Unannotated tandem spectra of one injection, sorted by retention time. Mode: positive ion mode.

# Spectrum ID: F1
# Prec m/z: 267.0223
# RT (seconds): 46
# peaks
    87.042 = 9
    97.029 = 6
    98.063 = 7
    98.976 = 100
    104.105 = 12
    110.057 = 5
    116.071 = 7
    116.986 = 9
    124.876 = 6
    124.990 = 10
    131.000 = 11
    137.068 = 5
    143.005 = 5
    146.987 = 5
    149.012 = 9
    155.004 = 5
    158.997 = 18
    160.000 = 5
    161.014 = 19
    166.017 = 4
    169.010 = 8
    177.002 = 5
    179.023 = 10
    185.036 = 5
    209.021 = 4
    221.040 = 12
    239.046 = 7
    248.113 = 6

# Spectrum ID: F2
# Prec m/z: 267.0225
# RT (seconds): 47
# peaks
    82.051 = 4
    86.064 = 6
    87.044 = 8
    98.061 = 14
    98.975 = 100
    99.979 = 6
    104.104 = 14
    116.982 = 8
    122.020 = 5
    122.082 = 4
    124.987 = 5
    129.052 = 5
    131.000 = 10
    134.088 = 4
    137.044 = 5
    143.002 = 8
    144.058 = 5
    149.024 = 5
    156.007 = 4
    158.997 = 11
    161.011 = 18
    166.013 = 6
    179.024 = 6
    221.032 = 17
    239.043 = 7
    248.114 = 8

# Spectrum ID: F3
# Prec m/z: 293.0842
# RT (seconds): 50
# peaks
    84.044 = 7
    98.974 = 10
    111.027 = 8
    115.044 = 5
    129.032 = 6
    132.024 = 6
    134.027 = 5
    143.042 = 8
    146.092 = 11
    147.030 = 9
    148.036 = 5
    156.035 = 15
    165.042 = 10
    171.040 = 27
    176.111 = 5
    184.050 = 9
    193.058 = 16
    202.060 = 100
    221.086 = 5
    278.206 = 5

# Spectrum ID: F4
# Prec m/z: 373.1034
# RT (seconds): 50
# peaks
    70.918 = 4
    134.085 = 6
    156.035 = 5
    171.046 = 6
    192.049 = 12
    193.042 = 5
    194.071 = 5
    201.051 = 28
    202.060 = 100
    281.056 = 5
    281.089 = 5
    282.080 = 16
    293.096 = 12

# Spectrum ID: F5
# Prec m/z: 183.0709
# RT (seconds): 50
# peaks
    57.034 = 8
    61.030 = 10
    67.063 = 7
    69.034 = 100
    71.048 = 14
    73.028 = 9
    83.049 = 19
    85.029 = 36
    87.046 = 10
    91.055 = 17
    92.059 = 7
    95.056 = 5
    99.044 = 11
    103.040 = 9
    103.084 = 5
    111.042 = 12
    119.047 = 11
    123.045 = 12
    125.004 = 5
    129.055 = 6
    135.056 = 6
    136.084 = 7

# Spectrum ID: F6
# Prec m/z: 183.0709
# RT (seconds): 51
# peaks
    61.029 = 9
    67.053 = 6
    69.034 = 100
    71.049 = 10
    73.029 = 5
    81.039 = 5
    83.049 = 34
    85.029 = 23
    87.043 = 12
    91.055 = 28
    95.050 = 13
    97.968 = 5
    99.044 = 12
    104.108 = 6
    120.048 = 7
    123.043 = 13
    123.076 = 5
    136.081 = 8

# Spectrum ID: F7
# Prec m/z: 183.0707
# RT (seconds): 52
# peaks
    69.033 = 100
    71.048 = 7
    73.028 = 11
    83.049 = 31
    84.056 = 6
    85.030 = 22
    87.045 = 9
    91.054 = 35
    92.059 = 6
    95.050 = 14
    96.047 = 5
    99.043 = 14
    109.072 = 9
    111.049 = 10
    119.048 = 8
    123.044 = 10
    129.053 = 7
    136.078 = 12
    137.073 = 6

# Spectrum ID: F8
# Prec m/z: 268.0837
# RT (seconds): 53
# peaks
    91.020 = 25
    132.082 = 5
    134.096 = 6
    137.050 = 5
    148.112 = 100
    149.113 = 13
    160.075 = 14
    174.128 = 5
    178.088 = 70
    179.092 = 8
    180.086 = 6
    218.121 = 15

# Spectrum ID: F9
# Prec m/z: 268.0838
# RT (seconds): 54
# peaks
    77.006 = 6
    91.021 = 14
    107.076 = 6
    132.078 = 8
    148.112 = 100
    149.116 = 9
    160.077 = 6
    178.086 = 73
    179.089 = 11
    180.102 = 5
    218.122 = 13

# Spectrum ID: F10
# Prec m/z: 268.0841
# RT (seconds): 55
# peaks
    91.020 = 16
    132.082 = 9
    134.096 = 5
    148.113 = 100
    149.115 = 9
    160.072 = 10
    174.127 = 6
    178.085 = 64
    179.089 = 7
    180.088 = 4
    218.116 = 15

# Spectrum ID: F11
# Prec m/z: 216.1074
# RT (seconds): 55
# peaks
    69.032 = 5
    70.063 = 7
    80.047 = 4
    81.068 = 6
    83.050 = 100
    84.050 = 6
    85.032 = 5
    98.061 = 15
    116.070 = 13
    127.020 = 5
    134.084 = 13
    135.084 = 5
    177.048 = 4

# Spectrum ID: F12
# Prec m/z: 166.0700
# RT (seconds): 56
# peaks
    77.040 = 4
    79.055 = 12
    91.052 = 18
    93.071 = 12
    103.054 = 69
    120.080 = 100
    121.084 = 7
    134.065 = 7
    135.039 = 5

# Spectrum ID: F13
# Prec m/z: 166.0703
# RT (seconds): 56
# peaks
    77.038 = 18
    79.056 = 11
    84.957 = 5
    91.053 = 13
    93.071 = 18
    103.055 = 63
    104.058 = 5
    107.078 = 5
    120.081 = 100
    121.084 = 10
    123.042 = 4
    132.072 = 4
    133.089 = 4
    148.115 = 8

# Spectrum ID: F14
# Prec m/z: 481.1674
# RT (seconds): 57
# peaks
    95.059 = 11
    113.071 = 100
    114.071 = 5
    207.063 = 21
    481.170 = 5

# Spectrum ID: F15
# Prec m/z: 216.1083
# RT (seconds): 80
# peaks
    68.054 = 6
    81.031 = 10
    83.048 = 100
    102.033 = 7
    116.067 = 5
    134.079 = 21

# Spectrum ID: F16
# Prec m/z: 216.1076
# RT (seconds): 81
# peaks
    68.052 = 6
    80.048 = 5
    81.043 = 5
    83.048 = 100
    98.060 = 14
    134.084 = 15
    155.065 = 6

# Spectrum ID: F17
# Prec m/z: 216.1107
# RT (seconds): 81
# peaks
    69.033 = 8
    83.049 = 100
    98.059 = 11
    116.072 = 5
    134.079 = 18

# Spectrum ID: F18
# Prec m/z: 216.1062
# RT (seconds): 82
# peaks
    61.038 = 6
    81.032 = 11
    83.049 = 100
    98.060 = 9
    134.079 = 19
    192.961 = 5

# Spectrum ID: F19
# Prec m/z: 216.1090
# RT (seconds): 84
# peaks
    68.051 = 4
    69.034 = 6
    83.050 = 100
    98.060 = 11
    116.068 = 8
    134.080 = 23

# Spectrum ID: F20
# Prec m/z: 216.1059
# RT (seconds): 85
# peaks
    68.055 = 4
    81.062 = 5
    83.049 = 100
    84.060 = 11
    98.065 = 9
    133.059 = 5
    134.082 = 29

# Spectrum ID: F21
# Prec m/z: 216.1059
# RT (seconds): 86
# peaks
    69.033 = 5
    83.050 = 100
    84.051 = 14
    98.064 = 6
    116.067 = 6
    134.081 = 20

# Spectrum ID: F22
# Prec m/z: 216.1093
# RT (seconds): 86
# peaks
    68.052 = 11
    83.048 = 100
    95.042 = 6
    98.059 = 5
    116.069 = 13
    134.081 = 23
    135.089 = 6

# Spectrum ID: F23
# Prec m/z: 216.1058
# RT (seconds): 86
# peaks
    69.031 = 4
    70.063 = 4
    80.044 = 4
    83.049 = 100
    84.053 = 7
    98.062 = 11
    116.071 = 8
    134.084 = 18

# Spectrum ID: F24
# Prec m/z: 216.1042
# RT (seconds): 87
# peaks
    81.092 = 4
    83.049 = 100
    84.053 = 7
    98.062 = 4
    116.070 = 11
    134.083 = 14

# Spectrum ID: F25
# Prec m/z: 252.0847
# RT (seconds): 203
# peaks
    73.011 = 38
    75.007 = 14
    75.025 = 18
    108.080 = 74
    118.088 = 14
    132.085 = 19
    134.096 = 100
    135.097 = 22
    145.035 = 13
    146.042 = 12
    148.115 = 85
    149.110 = 13
    177.079 = 13
    178.101 = 16
    180.083 = 21
    196.039 = 37
    208.114 = 71
    209.098 = 12

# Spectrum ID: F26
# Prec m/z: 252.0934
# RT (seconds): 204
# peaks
    73.009 = 34
    75.027 = 15
    99.034 = 9
    108.081 = 25
    132.078 = 20
    133.086 = 10
    134.096 = 79
    145.032 = 13
    145.063 = 12
    148.112 = 100
    178.088 = 17
    181.112 = 6
    196.044 = 18
    197.048 = 7
    208.119 = 28

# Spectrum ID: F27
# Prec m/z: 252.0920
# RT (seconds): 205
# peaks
    73.011 = 25
    75.028 = 24
    106.064 = 10
    108.082 = 70
    110.050 = 6
    115.049 = 8
    132.081 = 23
    134.096 = 100
    135.095 = 12
    145.032 = 20
    148.112 = 78
    149.123 = 9
    163.093 = 6
    178.092 = 10
    180.082 = 9
    196.042 = 15
    208.114 = 25
    209.115 = 6

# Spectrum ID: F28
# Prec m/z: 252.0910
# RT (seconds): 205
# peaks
    73.011 = 21
    75.027 = 24
    86.988 = 6
    105.005 = 6
    106.062 = 8
    107.073 = 5
    108.082 = 50
    127.017 = 5
    132.083 = 10
    134.098 = 100
    135.103 = 14
    145.031 = 28
    148.111 = 65
    148.162 = 6
    150.038 = 5
    178.085 = 13
    180.093 = 10
    196.041 = 14
    208.117 = 28

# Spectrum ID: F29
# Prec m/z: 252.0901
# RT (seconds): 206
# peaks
    73.011 = 43
    75.025 = 26
    106.066 = 16
    108.082 = 38
    109.118 = 7
    124.078 = 8
    132.079 = 19
    133.088 = 17
    134.098 = 100
    135.099 = 17
    145.033 = 24
    148.113 = 77
    149.118 = 8
    176.082 = 6
    178.085 = 13
    180.091 = 11
    196.043 = 23
    197.045 = 6
    208.118 = 40

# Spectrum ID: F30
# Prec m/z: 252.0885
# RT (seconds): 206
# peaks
    73.009 = 22
    75.025 = 17
    86.994 = 10
    104.999 = 6
    107.074 = 6
    108.080 = 36
    120.084 = 4
    132.079 = 7
    133.090 = 15
    134.096 = 100
    135.099 = 12
    145.033 = 6
    145.060 = 4
    148.112 = 56
    149.120 = 6
    150.985 = 5
    178.087 = 13
    180.082 = 11
    189.071 = 5
    196.046 = 14
    197.044 = 5
    208.117 = 29
    211.018 = 6

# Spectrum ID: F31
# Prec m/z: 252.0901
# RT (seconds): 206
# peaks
    73.010 = 37
    75.026 = 18
    99.018 = 9
    107.074 = 11
    108.081 = 56
    132.079 = 15
    133.088 = 14
    134.098 = 100
    135.101 = 20
    145.031 = 22
    148.112 = 73
    148.164 = 8
    149.113 = 7
    178.084 = 11
    180.083 = 16
    196.042 = 25
    208.116 = 37

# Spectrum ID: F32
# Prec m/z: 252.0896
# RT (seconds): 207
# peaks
    65.038 = 5
    73.011 = 23
    75.029 = 11
    99.024 = 7
    107.074 = 8
    108.081 = 39
    132.084 = 9
    133.088 = 9
    134.096 = 100
    135.099 = 12
    145.029 = 20
    148.111 = 54
    149.114 = 8
    178.079 = 5
    180.091 = 6
    196.049 = 14
    197.054 = 4
    202.171 = 13
    208.113 = 19
    209.118 = 7

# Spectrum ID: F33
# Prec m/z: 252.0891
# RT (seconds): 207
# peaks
    73.011 = 32
    75.023 = 9
    104.997 = 4
    106.066 = 4
    107.080 = 5
    108.080 = 42
    132.084 = 6
    133.093 = 4
    134.097 = 100
    135.101 = 7
    145.033 = 12
    148.112 = 53
    149.126 = 9
    160.077 = 5
    178.084 = 6
    180.090 = 6
    196.044 = 11
    208.117 = 28

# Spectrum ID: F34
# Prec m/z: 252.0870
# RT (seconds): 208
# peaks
    73.012 = 24
    75.028 = 9
    80.051 = 6
    99.033 = 9
    105.003 = 4
    107.052 = 4
    107.075 = 7
    108.082 = 49
    109.086 = 13
    132.084 = 6
    133.093 = 5
    134.096 = 100
    135.105 = 10
    145.035 = 21
    148.111 = 65
    178.084 = 15
    180.086 = 5
    181.080 = 4
    196.043 = 20
    208.118 = 27
    209.121 = 6
    210.111 = 6

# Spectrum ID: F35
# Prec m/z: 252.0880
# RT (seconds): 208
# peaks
    71.003 = 5
    73.010 = 35
    75.026 = 12
    86.990 = 7
    105.006 = 5
    106.068 = 7
    108.082 = 32
    109.084 = 5
    132.081 = 17
    133.091 = 13
    134.097 = 100
    135.105 = 9
    145.029 = 27
    148.112 = 63
    149.118 = 5
    178.086 = 15
    196.044 = 13
    208.114 = 28

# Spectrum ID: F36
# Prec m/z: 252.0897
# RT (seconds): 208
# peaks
    73.011 = 18
    75.026 = 9
    86.991 = 4
    99.050 = 4
    108.082 = 52
    119.072 = 6
    132.080 = 18
    133.091 = 12
    134.096 = 100
    135.099 = 6
    145.032 = 16
    147.112 = 6
    148.113 = 58
    149.120 = 13
    177.083 = 5
    178.089 = 8
    179.084 = 4
    180.086 = 12
    196.041 = 19
    208.116 = 36
    209.119 = 7

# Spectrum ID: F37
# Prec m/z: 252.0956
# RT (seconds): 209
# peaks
    73.009 = 40
    74.015 = 5
    75.025 = 8
    107.074 = 14
    108.079 = 50
    109.085 = 5
    132.080 = 16
    133.089 = 12
    134.097 = 100
    135.099 = 16
    145.034 = 22
    146.038 = 6
    147.107 = 6
    148.114 = 81
    149.116 = 12
    178.087 = 27
    180.084 = 11
    196.042 = 27
    208.114 = 47
    209.126 = 10

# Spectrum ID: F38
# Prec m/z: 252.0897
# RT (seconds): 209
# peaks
    73.011 = 24
    75.025 = 5
    86.991 = 7
    105.004 = 5
    106.068 = 7
    107.069 = 6
    108.080 = 39
    109.084 = 7
    132.083 = 19
    133.089 = 7
    134.098 = 100
    135.090 = 7
    145.032 = 23
    148.111 = 77
    149.118 = 11
    174.121 = 7
    178.087 = 6
    180.084 = 9
    196.042 = 25
    208.117 = 28
    209.126 = 5

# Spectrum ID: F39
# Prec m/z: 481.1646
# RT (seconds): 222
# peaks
    95.058 = 11
    113.071 = 100
    207.067 = 16
    208.068 = 5

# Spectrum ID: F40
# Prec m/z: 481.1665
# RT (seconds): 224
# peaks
    95.061 = 10
    113.072 = 100
    114.073 = 6
    207.066 = 14

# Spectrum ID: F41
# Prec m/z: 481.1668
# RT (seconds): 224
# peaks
    95.061 = 12
    113.071 = 100
    114.073 = 5
    207.066 = 11

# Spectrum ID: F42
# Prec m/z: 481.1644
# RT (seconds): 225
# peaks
    95.062 = 12
    113.072 = 100
    114.074 = 8
    207.065 = 15

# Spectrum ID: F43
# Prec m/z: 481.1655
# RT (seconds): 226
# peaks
    95.061 = 13
    113.072 = 100
    207.063 = 17

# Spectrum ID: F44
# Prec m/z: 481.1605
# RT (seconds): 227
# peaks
    95.060 = 13
    113.072 = 100
    114.073 = 5
    207.066 = 14

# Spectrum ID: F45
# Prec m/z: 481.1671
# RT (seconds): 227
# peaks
    95.061 = 10
    113.071 = 100
    114.074 = 5
    207.064 = 10

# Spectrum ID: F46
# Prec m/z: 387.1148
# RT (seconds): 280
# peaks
    119.052 = 5
    147.047 = 11
    175.040 = 36
    176.038 = 4
    207.066 = 100
    208.069 = 20
    351.110 = 5

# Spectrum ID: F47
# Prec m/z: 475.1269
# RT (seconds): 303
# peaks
    159.041 = 4
    175.043 = 11
    179.065 = 4
    207.065 = 100
    208.068 = 15

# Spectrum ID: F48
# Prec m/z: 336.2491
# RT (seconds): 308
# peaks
    70.064 = 15
    109.101 = 6
    178.159 = 100
    179.165 = 11

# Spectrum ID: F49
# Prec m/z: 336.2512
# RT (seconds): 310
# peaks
    70.067 = 14
    79.052 = 4
    129.099 = 5
    132.097 = 4
    143.090 = 4
    178.160 = 100
    179.159 = 15

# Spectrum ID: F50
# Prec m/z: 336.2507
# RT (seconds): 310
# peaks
    70.067 = 15
    110.096 = 5
    110.119 = 4
    178.160 = 100
    179.163 = 11

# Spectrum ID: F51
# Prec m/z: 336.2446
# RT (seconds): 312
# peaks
    67.053 = 5
    70.065 = 14
    105.067 = 4
    109.103 = 6
    110.096 = 7
    178.159 = 100
    179.168 = 10

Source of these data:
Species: Eremophila homoplastica
Mass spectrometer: micrOTOF-Q II
Setting: eremean
Material: leaf extract
Phylogenetic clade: h10
Project: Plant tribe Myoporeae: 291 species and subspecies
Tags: Eremophila, Scrophulariaceae, Myoporeae, diterpenoid, serrulatane, viscidane
